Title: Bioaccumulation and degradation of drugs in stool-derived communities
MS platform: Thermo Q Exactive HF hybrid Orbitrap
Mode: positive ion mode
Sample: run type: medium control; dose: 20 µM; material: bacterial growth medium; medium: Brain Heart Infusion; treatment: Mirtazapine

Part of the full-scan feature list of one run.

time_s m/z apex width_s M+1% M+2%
59 270.0948 4.4e5 9 - -
59 537.2118 3.4e5 5 - -
59 373.0724 3.3e5 3 - -
60 163.0866 7.7e5 8 - -
60 107.0606 6.3e5 5 - -
60 164.0741 4.3e5 4 - -
60 373.2446 3.8e5 10 - -
60 86.0968 4.0e6 2 - -
60 85.0400 1.2e6 6 - -
60 287.2077 6.6e5 11 - -
60 371.0536 5.0e5 4 - -
60 470.1698 4.0e5 4 - -
61 414.0960 7.7e5 4 26 -
61 413.1117 5.4e5 4 - -
61 100.0396 4.2e5 4 - -
61 136.0217 4.1e5 60 - -
61 345.0382 3.3e5 4 - -
61 300.1919 1.3e6 9 - -
61 157.0972 1.0e6 7 - -
61 205.0643 1.0e6 9 25 -
61 249.1234 8.4e5 8 - -
61 231.9904 7.0e5 7 - -
61 174.0761 6.2e5 7 - -
61 233.0590 5.6e5 5 - -
61 434.2454 4.6e5 6 - -
61 268.1178 4.6e5 7 - -
61 283.1288 4.1e5 5 - -
61 328.1867 3.9e5 5 - -
61 356.2180 3.9e6 6 20 -
61 169.0794 2.6e6 6 - -
61 257.1494 2.3e6 10 13 -
61 357.0380 1.7e6 4 - -
61 154.9902 1.7e6 7 - -
61 231.1339 1.5e6 6 - -
61 398.0645 1.4e6 4 21 -
61 224.1182 1.1e6 6 - -
61 265.1910 1.0e6 5 - -
61 269.1496 8.3e5 8 - -
61 289.1759 7.8e5 11 - -
61 386.0644 7.3e5 4 - -
61 291.9936 7.2e5 5 - -
61 228.1236 6.6e5 9 - -
61 456.3180 4.8e5 8 - -
61 173.0921 4.7e5 7 - -
61 240.1341 4.3e5 8 - -
61 273.0170 4.3e5 7 - -
61 146.0812 4.2e5 8 - -
61 397.2446 4.1e5 7 - -
61 161.0921 3.5e5 4 - -
61 369.1654 3.4e5 6 - -
62 213.9796 2.8e6 5 - -
62 129.1023 2.5e6 4 - -
62 140.0706 2.2e6 14 - -
62 146.1176 1.9e6 4 - -
62 298.1161 1.4e6 6 17 -
62 133.1054 1.2e6 6 - -
62 134.0874 9.5e5 2 - -
62 144.0656 8.2e5 9 - -
62 223.1078 5.6e5 7 - -
62 243.1130 4.8e5 10 - -
62 291.1341 4.2e5 6 - -
62 198.0760 3.9e5 5 - -
62 60.0449 3.6e6 27 - -
62 197.0924 3.3e6 8 - -
62 352.1845 1.6e6 10 18 -
62 259.1077 1.3e6 6 - -
62 184.0967 1.1e6 4 - -
62 274.1761 6.8e5 9 - -
62 378.2010 5.4e5 7 - -
62 372.0646 3.4e5 2 - -
62 144.1383 3.4e5 12 - -
63 165.1023 5.5e5 11 - -
63 449.2167 4.8e5 13 - -
63 184.1159 4.7e5 11 - -
63 250.9672 4.5e5 3 - -
63 141.0853 4.2e5 7 - -
63 312.1916 4.1e5 10 - -
63 368.1585 4.0e5 7 - -
63 205.0971 3.9e5 4 - -
63 102.0916 3.8e5 23 - -
63 355.1864 3.4e5 7 - -
63 277.1185 2.0e6 4 25 -
63 266.1918 1.9e6 4 - -
63 139.0502 1.1e6 5 - -
63 128.1071 8.3e5 11 - -
63 455.1225 4.7e5 6 - -
63 247.0943 7.9e5 4 - -
63 188.0918 6.6e5 4 - -
63 217.1183 5.7e5 9 - -
63 362.1926 4.1e5 6 - -
63 156.0656 3.4e5 4 - -
63 343.2055 3.2e5 4 - -
64 245.1497 2.0e6 10 - -
64 265.1570 1.2e6 5 - -
64 268.0729 6.1e5 6 - -
64 676.4184 5.4e5 2 - -
64 218.1540 5.4e5 43 - -
64 522.1639 4.3e5 2 - -
64 102.0552 3.8e5 14 - -
64 183.0765 3.3e5 4 - -
64 127.0867 3.3e5 9 - -
64 449.2370 1.6e6 10 - -
64 440.2140 1.3e6 5 - -
64 229.0639 8.2e5 6 - -
64 236.1007 7.8e5 6 - -
64 228.0866 6.4e5 9 - -
64 92.0505 3.8e5 4 - -
64 259.1292 3.6e5 7 - -
64 239.1010 3.3e5 4 - -
65 215.1391 4.3e6 9 12 -
65 322.0486 3.8e6 5 15 -
65 163.1230 3.3e6 8 16 -
65 66.7913 2.6e6 10 - -
65 66.7925 1.8e6 10 - -
65 567.2995 9.0e5 2 - -
65 345.1658 8.4e5 8 - -
65 363.0751 7.8e5 5 - -
65 212.1282 7.6e5 9 - -
65 194.0847 7.2e5 8 - -
65 277.0853 6.2e5 4 - -
65 180.0814 5.0e5 10 - -
65 151.0808 4.2e5 7 - -
65 223.1231 3.9e5 9 - -
65 263.1055 3.9e5 4 - -
65 453.1983 3.3e6 3 21 -
65 229.1332 2.9e6 15 - -
65 209.1072 1.7e6 10 - -
65 507.1170 1.6e6 3 - -
65 267.3864 1.3e6 8 - -
65 374.2285 3.9e5 12 - -
65 186.1237 1.8e6 7 - -
65 249.0845 1.5e6 3 - -
65 158.1289 6.4e5 4 - -
65 202.1226 4.9e5 64 - -
66 438.1981 2.4e6 4 - -
66 138.0914 9.6e5 12 - -
66 105.0661 6.0e5 5 - -
66 541.1051 5.7e5 4 - -
66 487.1864 3.8e5 2 - -
66 261.0904 3.2e6 5 - -
66 264.9521 1.3e6 8 - -
66 214.1077 7.4e5 4 - -
66 509.1329 5.3e5 4 - -
66 222.0793 4.6e5 6 - -
66 89.1158 4.2e5 15 - -
66 180.1495 3.4e5 4 - -
66 154.0499 3.4e5 7 - -
67 198.1238 2.5e6 8 - -
67 232.0826 8.0e5 8 - -
67 136.0428 3.2e5 4 - -
67 234.0848 3.6e6 7 - -
67 247.1113 2.3e6 11 - -
67 248.1004 1.7e6 7 - -
67 526.1051 8.7e5 4 - -
67 235.1228 5.9e5 10 - -
67 356.0360 5.7e5 6 - -
67 152.0706 1.2e6 7 - -
67 492.1173 1.1e6 4 - -
67 324.0643 9.4e5 6 - -
67 473.2606 5.8e5 15 - -
68 266.2488 2.6e6 9 26 -
68 129.0659 7.8e5 7 - -
68 116.1072 7.5e5 7 - -
68 198.0874 5.5e5 5 - -
68 267.3940 3.4e5 3 - -
68 404.1541 5.5e5 4 - -
68 494.1337 5.3e5 7 - -
68 190.0973 4.1e5 11 - -
69 171.0764 3.8e6 5 8 -
69 176.0917 1.0e6 4 - -
69 267.1817 6.8e5 5 - -
69 248.1132 5.7e5 15 - -
69 289.1547 3.8e5 4 - -
69 158.0812 3.1e6 5 9 -
69 266.0891 2.7e6 5 18 -
69 153.0659 1.3e6 5 - -
69 491.2761 5.4e5 5 - -
69 198.0745 3.6e5 4 - -
69 266.1960 1.5e6 4 - -
69 193.0583 8.6e5 4 - -
69 181.0794 7.1e5 10 - -
69 266.1238 7.0e5 3 - -
69 213.1002 6.6e5 5 - -
69 366.0905 4.5e5 11 - -
69 453.2709 3.3e5 4 - -
69 170.0768 3.3e5 5 - -
69 445.1810 3.3e5 3 - -
69 148.0605 3.2e5 2 - -
70 134.0879 4.2e6 6 - -
70 154.0996 9.3e5 10 - -
70 423.1983 6.4e5 5 - -
70 79.0089 4.7e5 5 - -
70 266.0813 2.3e6 3 20 20
70 182.1006 6.7e5 10 - -
70 61.2741 3.5e5 8 - -
71 260.1057 1.4e6 9 - -
71 100.0396 1.1e6 7 - -
71 251.1753 7.2e5 11 - -
71 213.0871 6.6e5 6 - -
71 267.2466 5.9e5 2 - -
